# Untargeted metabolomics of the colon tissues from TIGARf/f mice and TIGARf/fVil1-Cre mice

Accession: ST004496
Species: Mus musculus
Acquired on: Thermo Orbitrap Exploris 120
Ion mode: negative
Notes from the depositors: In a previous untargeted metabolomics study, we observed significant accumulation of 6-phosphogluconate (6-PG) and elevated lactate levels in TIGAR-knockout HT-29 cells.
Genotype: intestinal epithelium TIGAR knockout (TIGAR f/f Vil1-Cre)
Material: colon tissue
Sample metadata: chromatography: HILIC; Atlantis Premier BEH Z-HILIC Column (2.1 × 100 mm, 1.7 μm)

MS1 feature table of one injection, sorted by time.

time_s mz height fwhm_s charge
133 142.9986 6.1e5 5 -
133 122.9758 5.7e5 3 -
133 130.0835 3.6e5 5 -
134 83.0251 4.7e5 2 -
134 112.0517 1.8e6 5 -
134 244.9850 5.6e5 5 -
134 224.0234 3.7e5 4 -
134 122.9758 6.9e5 1 -
134 160.0074 1.7e6 1 -
134 153.0306 1.3e6 3 1
134 70.0298 1.3e6 3 1
134 142.9986 1.0e6 2 -
134 173.0091 7.3e5 5 -
134 85.0043 5.6e5 15 -
134 351.1099 4.1e5 2 1
134 99.0088 4.1e5 4 -
135 103.0401 1.9e6 2 -
135 112.0517 1.9e6 3 -
135 166.0179 1.6e6 2 1
135 215.0649 1.4e6 2 -
135 83.0251 6.2e5 1 -
135 190.0510 5.5e5 2 -
135 267.0349 5.0e5 1 -
135 129.0194 4.9e5 3 -
135 116.0176 4.0e5 2 -
135 231.1350 3.9e5 2 -
135 261.0787 3.8e5 1 -
135 343.1719 5.8e5 4 -
135 98.0248 4.9e5 3 -
135 223.0823 2.1e6 3 1
135 145.0506 7.1e5 3 -
135 296.1827 4.5e5 3 1
136 202.0788 1.3e6 5 1
136 131.0844 6.3e5 4 -
136 128.0354 6.0e5 5 -
136 272.0990 1.0e6 7 -
136 299.1379 6.1e5 3 1
136 168.9894 1.1e6 13 -
136 119.0350 3.7e5 4 -
136 203.0866 6.0e5 4 -
